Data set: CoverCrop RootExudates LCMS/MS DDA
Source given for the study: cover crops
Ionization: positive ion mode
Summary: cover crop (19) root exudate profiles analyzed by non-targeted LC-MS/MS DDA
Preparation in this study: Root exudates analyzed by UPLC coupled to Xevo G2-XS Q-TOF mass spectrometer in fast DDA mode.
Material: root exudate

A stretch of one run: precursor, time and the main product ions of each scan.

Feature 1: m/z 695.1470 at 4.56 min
(139.0392,49); (146.0524,36); (159.0792,43); (330.1466,37); (341.0829,66); (359.0994,43); (367.1199,42); (381.0903,64); (402.0981,60); (414.0562,42); (416.1227,37); (418.0880,49); (430.2378,52); (432.2393,76); (453.0562,37); (475.2297,100); (477.2072,46); (498.1212,78); (500.1315,45); (514.2554,45); (529.1724,43); (542.2415,39); (565.7733,40); (578.1878,49); (582.1520,54); (588.2324,43); (591.2164,42); (614.0994,46); (641.7365,54); (649.3868,46); (659.2858,46); (665.1957,46); (666.3547,42); (677.1754,43); (677.4757,57); (678.6423,37)

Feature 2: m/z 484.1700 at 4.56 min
(80.9496,33); (84.0414,31); (127.0735,71); (175.1524,42); (182.1525,52); (188.1440,35); (189.0966,32); (215.1574,92); (225.0702,39); (229.1640,33); (241.1669,61); (246.0368,40); (253.0443,37); (269.1640,56); (279.1106,49); (279.1815,42); (305.1767,38); (305.2281,32); (329.1692,62); (339.2259,33); (344.0808,37); (352.7758,85); (360.1071,43); (367.2598,39); (402.1606,100); (424.1280,60); (429.1086,36); (440.2835,43); (443.1320,80); (443.2540,57); (444.1425,39); (455.3231,45); (467.2164,53); (467.2339,52); (475.7702,40); (476.2284,32)

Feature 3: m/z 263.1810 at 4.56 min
(81.0447,24); (107.0909,4); (129.0708,4); (130.0511,3); (163.1231,100); (163.1305,40); (164.1265,6); (179.0891,4); (181.1295,6); (181.1418,12); (207.0755,5); (218.0751,3)

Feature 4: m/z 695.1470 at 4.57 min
(89.0634,27); (117.0322,24); (147.0406,23); (153.1037,30); (154.0549,27); (164.0459,27); (173.0565,30); (229.1553,31); (266.0851,41); (280.1317,28); (284.0973,30); (284.2133,100); (297.1606,30); (302.0874,33); (373.0480,24); (390.2097,31); (396.2297,23); (414.2095,45); (436.0016,24); (466.1132,24); (474.1449,23); (517.0925,23); (518.1928,24); (533.1810,23); (533.2416,24); (540.3639,36); (563.0387,28); (572.1420,28); (598.1440,53); (604.3715,28); (631.6776,38); (634.1884,24); (651.0076,26); (665.7782,27); (678.5087,50); (688.3795,26)

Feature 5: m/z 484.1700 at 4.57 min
(96.0479,32); (107.0809,22); (120.0817,27); (122.0281,43); (127.0749,19); (133.0329,25); (136.0416,33); (145.0691,27); (145.1255,22); (149.0643,42); (149.1340,22); (159.0813,22); (186.0915,29); (213.1211,19); (220.9395,21); (247.0518,20); (280.0316,33); (290.0277,26); (291.0715,25); (300.0588,29); (304.0935,44); (316.1368,100); (317.1492,36); (323.0858,31); (337.2232,22); (353.1072,24); (360.1033,29); (363.1842,24); (365.3395,23); (384.2070,26); (403.1426,53); (408.1374,21); (410.3031,43); (425.2167,31); (443.1368,58); (467.3650,42)

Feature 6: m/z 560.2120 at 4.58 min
(137.0508,6); (138.0067,7); (169.0554,7); (178.1268,6); (197.0934,10); (205.0651,29); (206.2037,9); (207.0575,7); (239.0830,14); (301.1095,100); (301.3610,7); (302.1106,6); (319.0771,7); (322.0264,9); (329.0983,22); (330.1118,8); (346.0701,8); (370.0910,7); (380.0833,9); (383.2087,8); (389.1689,7); (390.0992,12); (399.0794,7); (402.6916,17); (411.2961,7); (428.1262,8); (430.1255,6); (439.1960,6); (442.2510,6); (461.1740,6); (472.1525,8); (487.8092,7); (516.2894,7); (524.1236,6); (546.1434,6); (556.1678,7)

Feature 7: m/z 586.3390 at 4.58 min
(116.0670,3); (116.0795,4); (211.1420,6); (213.1231,100); (214.1347,10); (229.1562,4); (233.1668,4); (261.1505,3); (261.1621,13); (261.1847,3); (411.2154,6); (417.1510,4); (437.3335,3); (532.3234,4); (577.2427,3)

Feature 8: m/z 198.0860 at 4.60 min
(55.0568,7); (70.0315,7); (71.0483,7); (80.0588,10); (83.0898,13); (85.0437,6); (95.0835,8); (97.0961,8); (98.0247,10); (99.0075,66); (109.9932,6); (110.0985,10); (115.0579,18); (115.9715,7); (116.0338,27); (116.9720,8); (116.9771,29); (129.0703,7); (141.0688,9); (142.0729,7); (153.0547,7); (156.0917,30); (157.0861,8); (159.0294,22); (160.0269,18); (165.0805,8); (168.0851,13); (168.0936,10); (171.1059,8); (182.0786,9); (182.0905,37); (182.0993,100); (183.1021,18); (184.1118,11); (194.0983,9); (196.1149,8)

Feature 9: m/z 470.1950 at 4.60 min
(107.0533,71); (112.1150,89); (114.0889,71); (121.0312,42); (165.0892,43); (189.0602,39); (201.1311,49); (208.1909,38); (213.1987,45); (223.1525,45); (224.1799,72); (231.1723,56); (259.1719,46); (266.1777,45); (271.0612,39); (271.1591,65); (301.1728,67); (345.1945,38); (353.1568,44); (367.2542,42); (383.0663,40); (392.2263,43); (403.1944,53); (404.2987,39); (409.1296,40); (411.0687,40); (433.1718,42); (435.2483,45); (435.3415,70); (439.1361,47); (441.3372,55); (452.2282,57); (452.2727,42); (453.0908,39); (454.3595,53); (470.1933,100)

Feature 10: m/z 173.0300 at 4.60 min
(63.0288,3); (63.9243,4); (72.9346,3); (77.0348,8); (77.0429,4); (78.0428,3); (90.9761,3); (91.0528,5); (91.0628,16); (93.9950,4); (103.0534,16); (105.0301,5); (105.0760,10); (115.0536,35); (115.0617,13); (116.0587,11); (116.0714,4); (117.0703,5); (127.0544,100); (128.0566,8); (130.0674,6); (130.0785,9); (131.0452,9); (131.0927,3); (141.0714,5); (145.0637,4); (146.0632,4); (146.0877,4); (147.0975,5); (155.0736,3); (155.9709,4); (157.0630,6); (157.0901,4); (170.0333,8)

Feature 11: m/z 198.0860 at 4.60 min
(70.0294,23); (70.9466,8); (71.0089,13); (91.0580,19); (92.0229,7); (94.9660,8); (98.0224,25); (99.0109,10); (109.9893,7); (109.9944,8); (115.0545,6); (116.0322,27); (116.0396,6); (116.9740,9); (116.9803,24); (117.0393,38); (120.9487,7); (123.0294,8); (125.0117,7); (128.0597,15); (128.0657,11); (141.0726,7); (153.0910,8); (155.0723,7); (156.0586,7); (157.0950,11); (168.0744,7); (168.0824,6); (171.1052,8); (181.0049,7); (181.1021,13); (182.0983,100); (183.0988,10); (183.1082,21); (184.0486,7); (196.1201,14)

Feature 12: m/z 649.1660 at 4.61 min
(131.1246,11); (147.0954,9); (162.0225,9); (177.1720,19); (197.0713,18); (225.0916,13); (230.1680,9); (266.0864,21); (284.1001,26); (287.1008,15); (307.0789,12); (315.0991,11); (316.1205,20); (317.1205,27); (318.1200,11); (335.1148,20); (343.0909,17); (343.1033,21); (407.3394,10); (411.0775,9); (413.2214,19); (450.1334,31); (451.1387,17); (453.1660,9); (462.1718,12); (466.1300,11); (478.1217,100); (478.1564,35); (479.1285,12); (479.1445,19); (496.1409,68); (497.1465,31); (511.1060,19); (613.2791,10); (631.2666,15); (632.4303,26)

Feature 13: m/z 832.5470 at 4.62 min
(90.0565,1); (128.0656,1); (240.1034,1); (256.1244,1); (304.1220,1); (307.1203,2); (355.0678,1); (375.1919,1); (379.2023,1); (415.2008,2); (438.1640,1); (445.9808,2); (468.2012,1); (477.1800,1); (479.1888,1); (490.7343,1); (493.5928,1); (518.0730,1); (523.1558,1); (571.3032,1); (642.1694,1); (668.2976,1); (674.0227,1); (689.8773,1); (693.6290,1); (719.5207,1); (724.7198,1); (742.5564,1); (780.3126,1); (780.3704,1); (785.7516,1); (788.6855,1); (797.2251,1); (815.3281,1); (816.3644,1); (832.5510,100)

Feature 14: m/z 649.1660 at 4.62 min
(115.0355,10); (131.0471,12); (173.0572,11); (197.0553,12); (197.0991,19); (229.1618,23); (261.0869,13); (266.0783,16); (270.1126,12); (284.0845,10); (284.0990,11); (287.1068,14); (317.1287,17); (343.0984,11); (358.0818,17); (372.0973,14); (376.0762,15); (376.0894,20); (398.1976,11); (421.2158,10); (426.1516,22); (450.1321,50); (452.1208,12); (452.1433,12); (465.2319,11); (468.1385,16); (469.2794,10); (478.1281,100); (479.1262,32); (496.1341,49); (496.1489,62); (497.1417,26); (497.1547,12); (595.1495,12); (613.1915,16); (649.1614,12)

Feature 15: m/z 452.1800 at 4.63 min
(120.0888,90); (121.1043,63); (124.0839,58); (127.0392,59); (141.0897,40); (143.1096,43); (145.1067,56); (167.0269,54); (172.0999,72); (206.1119,71); (207.0685,100); (211.0654,51); (213.0720,81); (240.1748,57); (250.1209,65); (267.0965,47); (267.1221,53); (291.1490,59); (296.1097,68); (308.0968,40); (321.1430,51); (331.1962,41); (335.1212,41); (340.1624,63); (352.1289,56); (363.1628,72); (367.0970,57); (407.1880,57); (407.3016,87); (412.2007,57); (417.3177,54); (422.3134,44); (423.2575,41); (426.2917,53); (434.2108,66); (435.2061,54)

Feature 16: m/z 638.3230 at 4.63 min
(132.0674,10); (133.0875,9); (149.0722,10); (152.1107,9); (160.0128,10); (168.0610,10); (169.0372,9); (175.0491,19); (190.1196,12); (207.0603,10); (209.0581,12); (227.1067,10); (288.1174,9); (305.0342,15); (351.1747,20); (375.0411,11); (442.1353,20); (444.1397,11); (455.2728,11); (496.2019,14); (514.2155,19); (514.2481,11); (519.1860,12); (532.2496,33); (550.2265,12); (552.0308,11); (584.3155,14); (602.3204,88); (602.3671,15); (603.3138,20); (620.1615,9); (620.3369,100); (621.3222,29); (621.3421,40); (621.3594,21); (621.3914,9)

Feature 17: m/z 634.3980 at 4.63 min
(127.0733,24); (131.0706,22); (133.0800,23); (133.0911,95); (177.1128,100); (177.1194,41); (192.0311,40); (219.1427,33); (220.0767,41); (221.0019,23); (221.1048,39); (279.0762,22); (301.1117,63); (312.0376,25); (320.1010,36); (322.0654,68); (327.3698,22); (331.0984,22); (346.1288,30); (353.1216,22); (395.2113,36); (462.2506,33); (475.2020,23); (485.1688,30); (493.7370,23); (518.3115,24); (548.3785,41); (557.3060,25); (569.1696,31); (577.3446,37); (584.3643,40); (587.1876,43); (590.1608,54); (591.1961,39); (604.2480,30); (617.1885,33)

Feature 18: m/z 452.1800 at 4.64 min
(127.0417,45); (137.1413,25); (142.0486,29); (146.0286,33); (159.0827,26); (161.1364,26); (165.1345,40); (168.1384,31); (175.1130,30); (205.1581,38); (245.0811,25); (250.1133,58); (265.0696,40); (267.2106,39); (273.0283,31); (279.0409,28); (302.1514,33); (306.2308,29); (312.0379,42); (336.0535,25); (344.2793,34); (346.0873,28); (351.2150,38); (363.1872,25); (364.1490,26); (367.1791,33); (370.1361,38); (387.9995,47); (388.1768,25); (388.2015,29); (406.1888,27); (407.1979,35); (409.1500,30); (410.0776,46); (434.0974,35); (435.2046,100)

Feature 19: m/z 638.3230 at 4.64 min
(98.0960,12); (161.0453,12); (175.0556,29); (211.2030,12); (214.1319,14); (215.1818,19); (243.1127,13); (280.0716,14); (298.1011,27); (317.2187,12); (337.1659,13); (355.1887,15); (365.1872,13); (371.0704,14); (375.0724,13); (442.1874,22); (453.4445,17); (456.7339,19); (458.6664,46); (467.1438,12); (503.2014,16); (514.2302,40); (532.2336,28); (549.1883,12); (579.8721,14); (593.2469,14); (602.3173,52); (603.3240,27); (618.3398,17); (620.3311,100); (621.1130,14); (621.1353,31); (621.3369,20); (622.1060,18); (622.3454,17); (638.3288,80)

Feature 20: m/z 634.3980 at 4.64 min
(83.0875,19); (89.0600,100); (130.0598,15); (133.0792,15); (133.0898,23); (140.0338,15); (177.1149,74); (185.0544,18); (231.0650,20); (238.1046,15); (251.0964,18); (261.1259,24); (269.0482,15); (288.1119,16); (308.1185,21); (369.1068,18); (370.0924,48); (371.2440,16); (372.1089,28); (383.0599,18); (410.2081,51); (437.1738,19); (453.3381,25); (462.1225,21); (470.1758,69); (476.0912,17); (479.1503,21); (479.4680,21); (501.7209,26); (525.2537,28); (564.2513,51); (573.6929,22); (590.3944,33); (593.1236,17); (595.8979,17); (626.3277,30)

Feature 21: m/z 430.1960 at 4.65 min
(97.0649,14); (117.0754,13); (121.0655,35); (148.0724,23); (159.1180,100); (160.1164,14); (162.0611,59); (164.0729,29); (176.0335,19); (177.1313,14); (190.0891,32); (208.0936,25); (208.1008,19); (210.1490,17); (229.0789,20); (237.1593,14); (261.1322,61); (280.1605,16); (295.1877,23); (298.1786,97); (298.1970,24); (299.1710,20); (299.1864,28); (306.1882,28); (314.0957,18); (322.1798,24); (339.7075,14); (340.1956,59); (341.1971,14); (348.1454,15); (349.2117,14); (350.6950,13); (371.0363,16); (389.1839,93); (389.2031,89); (390.1977,26)

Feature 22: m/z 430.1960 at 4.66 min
(121.1096,8); (136.0820,23); (147.0413,8); (148.0773,9); (149.0686,14); (159.1171,100); (160.1187,12); (162.0523,22); (162.0636,26); (164.0702,34); (187.1189,10); (190.0900,63); (208.0926,12); (208.1022,11); (208.1213,12); (261.1215,9); (261.1328,13); (279.1874,8); (280.1693,8); (298.1796,89); (298.1997,18); (306.2079,10); (312.1958,22); (312.2161,21); (313.1941,12); (316.1675,8); (324.1619,8); (339.1623,9); (340.1869,60); (348.2282,10); (389.1491,11); (389.1660,24); (389.1927,53); (390.1930,14); (390.2088,9); (398.4403,12)

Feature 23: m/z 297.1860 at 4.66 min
(83.0881,4); (112.1124,100); (115.0501,5); (119.0845,4); (119.0953,8); (121.1015,4); (131.0699,4); (132.0434,4); (136.1226,5); (137.0733,4); (154.1254,16); (157.1032,5); (169.1150,8); (169.1234,6); (170.0990,10); (171.1007,8); (181.0468,4); (181.1081,4); (191.1114,4); (195.1154,4); (215.9931,5); (220.7521,4); (222.1278,4); (222.9133,4); (228.9919,5); (235.1349,8); (237.1837,4); (239.0284,6); (251.1214,5); (262.1445,4); (263.1117,4); (263.2046,4); (279.0652,6); (280.0630,4); (280.1547,4); (280.1682,5)

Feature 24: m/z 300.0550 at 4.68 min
(91.0548,11); (119.0465,24); (119.0541,21); (147.0442,100); (148.0466,5)

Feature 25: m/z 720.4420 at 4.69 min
(70.0689,1); (112.1174,2); (187.1103,1); (214.1497,1); (223.0679,1); (246.0896,1); (268.2842,2); (283.1476,2); (336.1835,1); (371.1697,1); (372.1659,1); (372.2173,1); (373.1807,3); (374.1831,1); (379.9893,2); (503.3022,1); (508.2169,1); (529.6507,2); (535.1589,1); (547.3273,1); (548.1415,1); (551.0909,1); (553.1863,1); (559.3772,1); (603.1349,1); (641.1910,1); (658.4151,1); (678.1754,1); (682.4136,1); (702.1974,1); (702.3098,2); (715.3659,1); (718.4473,1); (720.4525,100)

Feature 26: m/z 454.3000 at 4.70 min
(73.0865,6); (96.0866,7); (109.1033,7); (114.0923,8); (115.0538,5); (135.0840,7); (139.0819,6); (179.0793,6); (187.1540,4); (196.1248,6); (197.1288,4); (203.0990,4); (206.0082,5); (214.1429,20); (220.1756,15); (223.0935,4); (229.1665,10); (241.1902,100); (242.1915,35); (243.1816,4); (248.1305,5); (265.1667,8); (266.1944,4); (287.1192,4); (296.3187,4); (297.1785,4); (299.2044,5); (315.2303,4); (322.2234,5); (324.2386,10); (340.7607,5); (353.2149,5); (395.1761,5); (431.7779,5); (436.2422,6); (437.2276,10)

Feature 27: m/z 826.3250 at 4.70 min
(147.0435,10); (197.1453,11); (200.1028,4); (215.0960,4); (301.1103,15); (303.1232,7); (309.0832,4); (329.1062,15); (371.1667,5); (377.1780,10); (399.7500,8); (425.1182,4); (443.2078,4); (480.1704,4); (480.2233,100); (481.2239,10); (481.2375,6); (511.1553,4); (542.2495,6); (560.2422,69); (560.2618,20); (561.2443,20); (573.5164,4); (603.7759,4); (604.1436,4); (621.1769,5); (632.7801,4); (641.1863,5); (658.8134,4); (677.7705,4); (710.1478,6); (746.3508,4); (767.4079,4); (783.3817,4); (783.4598,6); (818.4083,4)

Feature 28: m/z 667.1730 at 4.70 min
(103.0426,35); (120.0733,18); (151.0383,18); (162.0968,19); (170.0740,16); (193.0698,24); (193.0820,26); (271.1448,16); (280.0673,20); (284.0963,17); (297.1196,23); (306.0712,17); (324.1569,21); (329.0919,22); (347.0807,34); (347.1880,17); (348.0998,28); (350.0648,20); (362.1030,22); (369.1111,49); (375.1068,36); (379.1100,25); (383.2084,17); (390.0857,26); (391.1976,17); (421.1096,24); (452.1527,41); (478.1268,100); (496.1161,16); (496.1367,39); (501.1189,17); (580.4088,37); (609.8215,27); (631.1461,30); (638.2949,17); (650.7720,21)

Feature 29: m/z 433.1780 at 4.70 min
(108.0484,10); (112.1138,35); (120.0839,10); (127.0445,16); (146.0682,21); (152.0569,12); (154.0578,20); (173.0028,10); (189.1821,36); (209.1293,10); (213.1220,18); (237.0903,19); (250.1304,17); (254.1319,24); (261.0299,27); (267.0921,100); (277.0709,21); (279.0719,11); (283.0663,16); (287.0970,11); (301.2004,14); (309.1119,16); (321.1660,31); (325.0980,21); (331.0885,22); (334.0204,11); (363.0507,14); (379.0676,19); (387.1327,19); (392.1416,12); (393.2079,13); (399.0968,10); (415.1555,11); (415.1800,16); (416.2216,16); (416.3166,11)

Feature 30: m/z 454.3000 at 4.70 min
(127.0800,9); (136.0410,10); (165.0991,10); (171.1182,17); (181.0957,14); (187.1515,9); (214.1389,14); (222.0430,14); (241.1898,100); (242.1963,25); (253.1936,9); (261.0315,11); (265.0782,15); (275.1247,8); (293.0426,7); (301.1320,12); (306.1942,13); (309.0304,7); (309.2528,7); (314.0944,10); (323.2312,10); (325.1707,8); (328.0265,12); (329.0995,8); (333.2137,7); (356.2149,9); (359.8015,25); (370.1692,8); (393.2060,8); (393.2697,8); (411.2222,9); (413.0916,9); (419.1856,7); (437.1345,10); (437.2217,16); (437.3338,9)
